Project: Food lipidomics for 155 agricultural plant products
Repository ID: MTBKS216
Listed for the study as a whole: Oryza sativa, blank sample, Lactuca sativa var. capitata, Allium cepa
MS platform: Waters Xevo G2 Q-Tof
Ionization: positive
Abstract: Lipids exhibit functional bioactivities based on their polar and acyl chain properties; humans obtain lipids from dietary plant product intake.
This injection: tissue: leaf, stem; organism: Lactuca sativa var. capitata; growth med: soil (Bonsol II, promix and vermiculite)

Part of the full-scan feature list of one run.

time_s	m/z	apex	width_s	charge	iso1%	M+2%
453	1159.934	3.3e2	2	-	-	-
453	1465.971	3.2e2	13	-	-	-
453	834.758	3.2e2	10	-	-	-
453	188.957	1.3e3	4	-	-	-
453	391.337	1.2e3	10	-	-	-
453	1110.927	4.8e2	5	-	-	-
453	784.564	4.6e2	4	-	-	-
453	876.802	4.1e2	4	-	-	-
453	338.349	4.0e2	5	-	-	-
453	746.587	3.8e2	3	-	-	-
454	1182.786	1.5e3	5	1	34	-
454	1108.906	1.4e3	6	1	74	-
454	543.493	6.5e2	11	-	-	-
454	713.500	6.4e2	10	-	-	-
454	683.667	6.4e2	6	-	-	-
454	747.598	6.2e2	9	-	-	-
454	580.573	5.6e2	6	-	-	-
454	673.486	4.9e2	7	-	-	-
454	766.627	4.4e2	8	-	-	-
454	688.475	4.1e2	7	-	-	-
454	129.101	3.7e2	9	-	-	-
454	392.295	3.6e2	7	-	-	-
454	345.260	3.2e2	7	-	-	-
454	1179.786	1.6e3	8	1	95	102
454	149.932	1.2e3	18	-	-	-
454	639.625	1.1e3	5	-	-	-
454	203.180	1.1e3	5	-	-	-
454	563.584	9.6e2	6	-	-	-
454	335.271	8.8e2	7	-	-	-
454	706.650	8.1e2	5	-	-	-
454	347.277	5.1e2	5	-	-	-
454	757.558	3.4e2	17	-	-	-
454	333.258	3.1e2	12	-	-	-
455	190.957	1.4e3	10	-	-	-
455	147.932	1.4e3	11	-	-	-
455	782.567	1.1e3	15	1	48	-
455	596.487	9.0e2	7	-	-	-
455	715.507	9.0e2	25	-	-	-
455	697.472	6.5e2	9	1	34	-
455	269.226	6.5e2	11	-	-	-
